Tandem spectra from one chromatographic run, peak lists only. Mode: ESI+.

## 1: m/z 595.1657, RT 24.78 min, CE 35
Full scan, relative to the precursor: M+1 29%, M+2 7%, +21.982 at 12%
strong (above 20% of base peak): 433.153. weak (below 20%): 434.175.

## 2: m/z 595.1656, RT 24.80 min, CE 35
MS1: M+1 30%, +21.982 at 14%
strong (above 20% of base peak): 433.132. weak (below 20%): 434.180.

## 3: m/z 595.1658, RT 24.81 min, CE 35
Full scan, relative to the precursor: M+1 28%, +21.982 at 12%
strong (above 20% of base peak): 433.109. weak (below 20%): 434.174.

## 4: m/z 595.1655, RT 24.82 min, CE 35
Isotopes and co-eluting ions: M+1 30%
strong (above 20% of base peak): 433.118. weak (below 20%): 434.058.

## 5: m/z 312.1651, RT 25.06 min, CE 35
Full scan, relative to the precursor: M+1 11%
strong (above 20% of base peak): 294.911. weak (below 20%): 163.039, 294.243.

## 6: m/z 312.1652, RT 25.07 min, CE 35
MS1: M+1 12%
strong (above 20% of base peak): 294.781. weak (below 20%): 162.945.

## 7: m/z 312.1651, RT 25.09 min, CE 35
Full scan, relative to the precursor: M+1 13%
strong (above 20% of base peak): 294.882. weak (below 20%): 162.931, 294.280.

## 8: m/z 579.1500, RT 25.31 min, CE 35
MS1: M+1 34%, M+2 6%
strong (above 20% of base peak): 247.012, 288.957, 291.084, 301.008, 409.089, 427.033, 428.096. weak (below 20%): 259.029, 271.076, 275.056, 283.197, 287.094, 289.964, 292.221, 302.093, 303.069, 410.069, 411.079, 415.156, 416.316, 417.249, 421.059, 439.144, 453.118, 561.041.

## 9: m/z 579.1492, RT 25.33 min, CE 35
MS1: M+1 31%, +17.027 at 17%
strong (above 20% of base peak): 247.119, 289.078, 291.140, 301.080, 409.058, 427.019. weak (below 20%): 259.201, 271.129, 275.027, 283.165, 287.130, 290.299, 292.177, 302.147, 303.109, 410.056, 411.149, 415.140, 416.160, 417.219, 421.078, 428.071, 435.195, 453.170, 561.034.

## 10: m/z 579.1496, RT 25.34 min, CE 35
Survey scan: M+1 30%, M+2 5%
strong (above 20% of base peak): 247.045, 289.059, 291.057, 301.029, 409.091, 426.975. weak (below 20%): 259.113, 271.059, 275.079, 283.129, 287.091, 290.115, 292.122, 303.119, 410.132, 411.147, 415.035, 416.071, 428.006, 435.119, 439.033, 453.055.

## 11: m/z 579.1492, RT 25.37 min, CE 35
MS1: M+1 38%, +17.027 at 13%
strong (above 20% of base peak): 247.060, 289.017, 291.071, 301.141, 409.040, 427.069. weak (below 20%): 259.176, 271.203, 274.970, 283.129, 287.124, 292.192, 302.127, 303.223, 410.116, 411.086, 415.145, 416.185, 417.083, 421.072, 428.172, 435.207, 453.094.

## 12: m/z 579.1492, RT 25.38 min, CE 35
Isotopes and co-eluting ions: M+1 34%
strong (above 20% of base peak): 246.993, 289.164, 291.095, 301.015, 409.107, 426.966. weak (below 20%): 259.114, 271.064, 275.086, 283.037, 287.082, 292.060, 303.081, 410.132, 411.226, 416.264, 428.027, 453.054.

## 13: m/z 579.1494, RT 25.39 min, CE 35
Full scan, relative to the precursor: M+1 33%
strong (above 20% of base peak): 247.072, 289.064, 291.075, 301.059, 409.085, 427.009. weak (below 20%): 259.139, 271.053, 275.076, 286.930, 290.250, 292.199, 302.183, 303.110, 410.137, 411.174, 415.172, 416.173, 417.224, 421.110, 428.144, 439.040, 453.184, 561.001.

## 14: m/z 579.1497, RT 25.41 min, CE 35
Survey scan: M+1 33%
strong (above 20% of base peak): 247.115, 289.036, 291.038, 301.078, 409.067, 426.999. weak (below 20%): 259.054, 271.106, 275.068, 292.146, 303.159, 410.126, 411.215, 416.024, 417.105, 428.117, 439.091, 453.049, 561.097.

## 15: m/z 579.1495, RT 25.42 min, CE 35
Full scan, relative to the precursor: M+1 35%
strong (above 20% of base peak): 247.070, 289.027, 291.059, 301.012, 409.045, 410.153, 427.024, 428.116. weak (below 20%): 259.056, 271.082, 275.148, 287.213, 289.964, 292.205, 302.036, 303.166, 411.205, 415.108, 416.140, 417.076, 439.123, 453.081, 560.953.

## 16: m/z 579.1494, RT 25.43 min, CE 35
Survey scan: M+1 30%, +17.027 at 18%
strong (above 20% of base peak): 247.067, 289.111, 291.076, 301.114, 409.049, 427.028, 428.100. weak (below 20%): 259.193, 271.145, 275.031, 283.157, 287.132, 292.227, 303.188, 410.066, 411.087, 412.144, 415.134, 416.208, 417.141, 421.050, 439.221, 453.017.

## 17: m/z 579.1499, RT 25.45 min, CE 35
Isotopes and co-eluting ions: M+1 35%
strong (above 20% of base peak): 247.094, 289.033, 291.096, 301.119, 409.059, 426.997, 427.996. weak (below 20%): 259.162, 271.188, 275.150, 283.081, 292.079, 303.035, 402.164, 410.140, 411.193, 415.172, 416.146, 417.235, 453.227.

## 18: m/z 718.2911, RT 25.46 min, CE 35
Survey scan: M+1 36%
strong (above 20% of base peak): 311.067, 323.190, 341.069, 358.828, 520.891. weak (below 20%): 279.156, 291.188, 312.158, 324.226, 342.137, 503.272, 520.238, 521.914.

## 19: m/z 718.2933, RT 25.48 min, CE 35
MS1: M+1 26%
strong (above 20% of base peak): 311.099, 323.130, 341.046, 358.902, 520.373, 520.988. weak (below 20%): 279.220, 291.127, 324.124, 342.016, 503.241, 521.939.

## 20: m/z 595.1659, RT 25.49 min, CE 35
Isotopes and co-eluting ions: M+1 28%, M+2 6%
strong (above 20% of base peak): 433.130. weak (below 20%): 434.098.

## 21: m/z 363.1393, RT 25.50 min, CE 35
strong (above 20% of base peak): 346.112. weak (below 20%): 183.055, 230.903, 248.998, 327.912, 344.763, 347.204.

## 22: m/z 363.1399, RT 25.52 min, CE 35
strong (above 20% of base peak): 346.126. weak (below 20%): 183.100, 230.974, 248.955, 328.089, 344.667, 347.098.

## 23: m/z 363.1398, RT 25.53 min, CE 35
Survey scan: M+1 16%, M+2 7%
strong (above 20% of base peak): 346.122. weak (below 20%): 183.091, 230.887, 248.999, 328.002, 347.217.

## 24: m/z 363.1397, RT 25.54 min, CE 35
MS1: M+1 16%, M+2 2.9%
strong (above 20% of base peak): 346.089. weak (below 20%): 183.043, 230.966, 248.839, 327.834, 344.694, 347.082.

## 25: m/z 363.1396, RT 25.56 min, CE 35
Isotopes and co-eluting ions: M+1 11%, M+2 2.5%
strong (above 20% of base peak): 346.045. weak (below 20%): 182.983, 230.931, 248.924, 327.900, 347.110.

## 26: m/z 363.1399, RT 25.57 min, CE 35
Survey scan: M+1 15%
strong (above 20% of base peak): 346.127. weak (below 20%): 182.964, 230.889, 248.939, 344.667, 347.119.

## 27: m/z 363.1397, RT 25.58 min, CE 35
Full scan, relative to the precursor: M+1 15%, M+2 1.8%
strong (above 20% of base peak): 346.059. weak (below 20%): 183.047, 231.016, 248.857, 327.856, 347.104.

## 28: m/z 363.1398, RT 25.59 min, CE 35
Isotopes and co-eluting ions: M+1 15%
strong (above 20% of base peak): 346.097. weak (below 20%): 183.022, 230.862, 248.911, 327.912, 347.121.

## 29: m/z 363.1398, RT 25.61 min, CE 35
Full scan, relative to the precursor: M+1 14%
strong (above 20% of base peak): 346.160. weak (below 20%): 182.970, 230.932, 248.883, 327.810, 347.245.

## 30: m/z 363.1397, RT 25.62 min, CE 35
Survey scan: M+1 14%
strong (above 20% of base peak): 346.113. weak (below 20%): 183.004, 230.882, 248.860, 327.896, 347.108.

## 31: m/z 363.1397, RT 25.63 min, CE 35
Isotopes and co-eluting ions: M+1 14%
strong (above 20% of base peak): 346.129. weak (below 20%): 182.999, 230.897, 248.848, 347.203.

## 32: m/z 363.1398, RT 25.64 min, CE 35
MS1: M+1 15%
strong (above 20% of base peak): 346.094. weak (below 20%): 183.021, 230.951, 248.938, 327.960, 347.199.

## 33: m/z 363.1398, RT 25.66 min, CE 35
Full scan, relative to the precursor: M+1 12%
strong (above 20% of base peak): 346.098. weak (below 20%): 183.030, 230.995, 248.925, 327.902, 347.247.

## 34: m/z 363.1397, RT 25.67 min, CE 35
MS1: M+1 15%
strong (above 20% of base peak): 346.076. weak (below 20%): 183.093, 230.902, 249.037, 327.948, 347.142.

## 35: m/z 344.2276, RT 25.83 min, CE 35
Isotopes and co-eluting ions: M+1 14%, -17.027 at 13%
strong (above 20% of base peak): 327.184. weak (below 20%): 328.198.

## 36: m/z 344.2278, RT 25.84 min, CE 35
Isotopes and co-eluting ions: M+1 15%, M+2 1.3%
strong (above 20% of base peak): 327.183. weak (below 20%): 328.239.

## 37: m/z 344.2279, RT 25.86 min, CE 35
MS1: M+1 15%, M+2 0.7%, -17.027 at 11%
strong (above 20% of base peak): 327.160. weak (below 20%): 328.215.

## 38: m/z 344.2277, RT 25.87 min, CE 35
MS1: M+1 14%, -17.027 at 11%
strong (above 20% of base peak): 327.143. weak (below 20%): 328.260.

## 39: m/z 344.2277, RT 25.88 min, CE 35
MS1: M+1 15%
strong (above 20% of base peak): 327.175. weak (below 20%): 328.298.

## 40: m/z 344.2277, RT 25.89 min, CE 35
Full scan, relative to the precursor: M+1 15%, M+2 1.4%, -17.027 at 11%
strong (above 20% of base peak): 327.163. weak (below 20%): 328.262.

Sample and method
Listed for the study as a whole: Lotus japonicus, blank sample
MS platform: LTQ-FT (Thermo Fisher Scientific)
Run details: ecotype: MG-20; organism: Lotus japonicus; tissue: flower
Title: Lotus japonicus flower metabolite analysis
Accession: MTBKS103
